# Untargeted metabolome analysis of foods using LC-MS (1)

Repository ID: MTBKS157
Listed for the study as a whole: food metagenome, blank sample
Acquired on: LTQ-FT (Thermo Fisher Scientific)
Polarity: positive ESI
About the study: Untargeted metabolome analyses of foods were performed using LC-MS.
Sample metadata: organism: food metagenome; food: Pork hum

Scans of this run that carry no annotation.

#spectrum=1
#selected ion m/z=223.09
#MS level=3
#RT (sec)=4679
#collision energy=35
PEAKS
71.87 : 11
82.95 : 14
104.92 : 8
119.19 : 28
122.95 : 34
130.73 : 11
135.55 : 6
148.99 : 23
150.96 : 20
167.24 : 15
170.91 : 18
177.03 : 100
195.23 : 7
209.96 : 6

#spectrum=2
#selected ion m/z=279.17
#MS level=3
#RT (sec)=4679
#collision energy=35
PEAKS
80.90 : 3
94.96 : 7
106.98 : 3
108.86 : 4
112.88 : 5
120.92 : 5
135.13 : 4
136.97 : 3
147.03 : 5
149.08 : 11
151.11 : 2
163.12 : 12
165.07 : 15
167.12 : 5
173.22 : 6
177.12 : 2
179.15 : 5
181.08 : 4
190.95 : 5
195.19 : 4
209.18 : 19
219.11 : 3
233.12 : 7
237.27 : 2
243.26 : 39
251.17 : 7
261.23 : 100

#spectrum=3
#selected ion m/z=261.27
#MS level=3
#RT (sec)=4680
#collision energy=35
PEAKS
93.15 : 3
121.05 : 2
135.30 : 4
145.14 : 3
147.28 : 5
149.23 : 4
159.10 : 5
165.23 : 3
173.09 : 7
175.01 : 4
179.13 : 5
187.07 : 23
191.07 : 2
243.17 : 100

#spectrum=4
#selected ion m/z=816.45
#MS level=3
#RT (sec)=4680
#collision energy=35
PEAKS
328.15 : 3
377.25 : 14
523.65 : 5
676.36 : 9
698.65 : 8
780.92 : 6
798.31 : 100
799.11 : 6

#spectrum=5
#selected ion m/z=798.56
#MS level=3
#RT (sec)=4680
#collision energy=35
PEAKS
268.74 : 21
438.39 : 11
564.56 : 29
712.25 : 100

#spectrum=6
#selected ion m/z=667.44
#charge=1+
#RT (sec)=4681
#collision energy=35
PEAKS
223.15 : 9
353.27 : 100
649.65 : 2

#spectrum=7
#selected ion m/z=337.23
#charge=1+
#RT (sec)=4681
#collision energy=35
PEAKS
126.55 : 13
138.83 : 4
149.09 : 2
152.93 : 79
171.14 : 2
173.06 : 3
177.23 : 6
181.08 : 4
187.25 : 3
193.01 : 12
206.36 : 11
207.33 : 24
216.73 : 5
218.32 : 2
221.17 : 21
225.20 : 12
233.03 : 14
235.30 : 11
240.69 : 6
247.16 : 8
261.53 : 24
267.99 : 9
268.85 : 5
277.11 : 23
279.06 : 10
281.33 : 8
282.26 : 2
290.21 : 5
293.53 : 4
294.37 : 17
300.99 : 25
319.05 : 100
319.94 : 35
337.52 : 6

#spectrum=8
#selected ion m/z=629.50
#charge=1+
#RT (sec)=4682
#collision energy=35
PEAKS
201.98 : 7
287.16 : 9
291.23 : 11
309.32 : 13
315.00 : 13
355.77 : 7
376.51 : 4
427.19 : 6
431.76 : 7
432.99 : 6
435.50 : 3
441.56 : 10
449.30 : 15
467.53 : 7
485.51 : 7
493.24 : 4
507.26 : 3
550.99 : 7
555.75 : 10
558.43 : 7
569.37 : 4
580.02 : 9
581.32 : 7
584.44 : 26
586.48 : 7
587.50 : 20
594.38 : 15
597.95 : 15
611.30 : 100

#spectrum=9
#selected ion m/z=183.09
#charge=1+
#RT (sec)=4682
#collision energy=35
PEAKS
128.90 : 10
146.84 : 47
164.90 : 100

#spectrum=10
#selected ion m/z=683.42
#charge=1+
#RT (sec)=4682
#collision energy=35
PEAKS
239.10 : 6
351.26 : 6
368.23 : 7
369.25 : 100
370.15 : 7
371.20 : 3
538.20 : 6

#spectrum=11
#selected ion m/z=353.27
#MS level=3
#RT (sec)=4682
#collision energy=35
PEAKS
223.08 : 100
240.96 : 12
335.27 : 8

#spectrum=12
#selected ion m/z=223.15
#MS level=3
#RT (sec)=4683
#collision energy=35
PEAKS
67.75 : 18
94.85 : 60
104.86 : 54
106.68 : 80
121.07 : 31
132.78 : 100
135.00 : 56
147.09 : 23
148.85 : 100
151.03 : 15
160.15 : 67
167.14 : 27
172.81 : 15
176.83 : 13

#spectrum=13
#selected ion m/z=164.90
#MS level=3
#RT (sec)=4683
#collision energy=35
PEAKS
68.93 : 2
129.01 : 21
145.89 : 2
146.88 : 100

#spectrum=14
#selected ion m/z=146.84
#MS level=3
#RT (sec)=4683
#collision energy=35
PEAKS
68.92 : 100
101.01 : 5
111.06 : 32
128.96 : 37

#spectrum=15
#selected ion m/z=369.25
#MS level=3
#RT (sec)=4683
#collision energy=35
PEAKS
236.99 : 3
239.05 : 100
256.93 : 12
333.38 : 4
351.23 : 36

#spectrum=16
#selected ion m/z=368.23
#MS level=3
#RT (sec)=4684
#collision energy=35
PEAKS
157.01 : 7
169.93 : 3
238.18 : 100
239.10 : 50
240.23 : 4
257.06 : 4
332.21 : 26
350.26 : 61
351.11 : 13

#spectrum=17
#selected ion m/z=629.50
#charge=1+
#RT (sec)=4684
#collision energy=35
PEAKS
296.95 : 11
314.76 : 5
315.37 : 12
352.37 : 5
353.42 : 12
358.98 : 19
376.54 : 10
382.69 : 13
383.99 : 18
416.37 : 13
429.09 : 4
432.35 : 3
463.62 : 8
471.55 : 46
476.43 : 15
487.30 : 3
499.26 : 5
516.79 : 9
529.45 : 21
532.57 : 24
535.65 : 9
545.40 : 13
557.37 : 8
569.89 : 14
583.27 : 16
587.52 : 6
592.34 : 9
594.16 : 13
609.48 : 18
611.21 : 100
611.88 : 15

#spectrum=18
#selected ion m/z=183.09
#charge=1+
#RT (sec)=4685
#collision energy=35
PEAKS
129.03 : 10
146.95 : 49
164.97 : 100

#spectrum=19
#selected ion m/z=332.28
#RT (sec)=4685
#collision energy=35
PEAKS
99.17 : 10
140.67 : 4
174.17 : 3
177.07 : 3
183.34 : 3
203.82 : 10
206.01 : 5
214.03 : 8
225.05 : 7
253.92 : 8
283.06 : 14
295.80 : 4
297.11 : 3
305.31 : 9
314.43 : 60
315.15 : 100
317.88 : 7

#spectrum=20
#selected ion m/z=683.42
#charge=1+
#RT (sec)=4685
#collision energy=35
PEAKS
239.12 : 6
351.29 : 4
368.25 : 10
369.22 : 100
370.23 : 10
371.24 : 2
538.05 : 5
539.24 : 2
581.11 : 5
582.15 : 3

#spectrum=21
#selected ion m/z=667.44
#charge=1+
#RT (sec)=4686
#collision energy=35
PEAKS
223.15 : 7
224.10 : 3
353.30 : 100
354.30 : 57
370.21 : 3
393.40 : 3
650.58 : 2

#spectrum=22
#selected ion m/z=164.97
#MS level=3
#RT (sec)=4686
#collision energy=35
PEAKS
98.94 : 3
128.91 : 31
146.84 : 100

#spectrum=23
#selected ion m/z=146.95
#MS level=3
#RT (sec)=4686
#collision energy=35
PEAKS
68.93 : 100
110.73 : 14
128.89 : 67

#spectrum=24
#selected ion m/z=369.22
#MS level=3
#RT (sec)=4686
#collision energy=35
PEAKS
237.02 : 5
239.10 : 100
256.83 : 6
279.97 : 3
351.27 : 40

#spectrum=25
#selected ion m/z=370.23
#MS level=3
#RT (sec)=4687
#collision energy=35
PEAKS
141.94 : 5
194.18 : 15
207.97 : 3
239.08 : 23
240.22 : 100
256.52 : 14
270.26 : 87
306.21 : 3
322.04 : 5
323.18 : 5
331.95 : 2
334.43 : 10
340.00 : 5
352.21 : 91

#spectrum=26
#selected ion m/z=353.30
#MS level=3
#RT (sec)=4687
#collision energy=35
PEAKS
223.07 : 100
224.20 : 13
240.83 : 17
335.33 : 7

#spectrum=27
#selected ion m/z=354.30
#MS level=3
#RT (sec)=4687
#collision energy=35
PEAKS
223.02 : 76
224.16 : 100
240.77 : 22
242.00 : 10
258.48 : 10
336.41 : 31

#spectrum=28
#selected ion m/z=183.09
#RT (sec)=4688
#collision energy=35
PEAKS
128.91 : 11
146.86 : 49
164.90 : 100

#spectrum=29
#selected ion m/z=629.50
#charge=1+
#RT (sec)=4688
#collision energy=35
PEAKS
297.24 : 12
307.24 : 50
313.28 : 18
333.21 : 24
353.37 : 35
369.44 : 27
374.46 : 9
379.39 : 18
393.80 : 26
397.40 : 6
403.01 : 33
404.28 : 18
467.41 : 42
473.23 : 48
483.17 : 15
497.40 : 37
513.73 : 35
514.40 : 61
531.81 : 17
539.30 : 12
593.46 : 59
594.71 : 14
611.45 : 100
612.38 : 6

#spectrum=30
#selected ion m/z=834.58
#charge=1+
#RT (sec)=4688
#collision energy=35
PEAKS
433.20 : 2
522.64 : 2
636.14 : 3
644.59 : 3
675.96 : 12
676.57 : 64
693.57 : 4
708.87 : 3
716.40 : 100
736.10 : 3
758.65 : 3
780.52 : 18
797.47 : 4
798.56 : 77
816.05 : 36
816.68 : 86

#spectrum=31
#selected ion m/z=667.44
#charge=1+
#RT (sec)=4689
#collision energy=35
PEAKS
223.18 : 12
224.25 : 3
353.27 : 100
354.29 : 35

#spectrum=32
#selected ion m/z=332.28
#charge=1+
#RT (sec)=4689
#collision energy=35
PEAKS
98.88 : 6
149.47 : 4
181.00 : 8
196.78 : 7
207.54 : 10
221.66 : 9
239.36 : 4
283.23 : 7
313.90 : 11
315.08 : 100

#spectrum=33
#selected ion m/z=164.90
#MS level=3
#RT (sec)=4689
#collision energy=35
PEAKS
68.73 : 4
128.85 : 21
146.90 : 100

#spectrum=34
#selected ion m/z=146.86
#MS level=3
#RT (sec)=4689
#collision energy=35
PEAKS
60.70 : 11
68.81 : 100
71.02 : 16
110.82 : 21
128.99 : 43

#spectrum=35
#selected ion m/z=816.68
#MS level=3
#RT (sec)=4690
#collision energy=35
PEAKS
269.28 : 18
287.94 : 17
326.49 : 64
504.42 : 31
552.36 : 31
553.87 : 11
763.73 : 26
780.63 : 13
798.71 : 100

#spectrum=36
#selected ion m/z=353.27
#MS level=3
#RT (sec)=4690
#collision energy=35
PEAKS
223.08 : 100
224.14 : 3
240.82 : 15
335.29 : 5

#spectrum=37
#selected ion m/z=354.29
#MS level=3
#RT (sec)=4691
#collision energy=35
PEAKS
223.13 : 59
224.13 : 100
240.93 : 8
241.98 : 11
336.30 : 15

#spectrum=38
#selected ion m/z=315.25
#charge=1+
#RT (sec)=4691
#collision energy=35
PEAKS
186.89 : 4
279.25 : 42
297.16 : 100

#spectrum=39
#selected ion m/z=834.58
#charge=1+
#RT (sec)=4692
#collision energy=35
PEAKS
338.68 : 2
633.49 : 2
676.31 : 53
693.83 : 3
716.59 : 72
734.24 : 3
759.22 : 4
775.61 : 3
780.58 : 17
798.60 : 100
815.75 : 16
816.67 : 47

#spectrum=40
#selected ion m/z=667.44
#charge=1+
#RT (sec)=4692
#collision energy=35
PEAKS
223.13 : 11
335.33 : 2
353.24 : 100
354.34 : 26
370.32 : 3
649.36 : 2
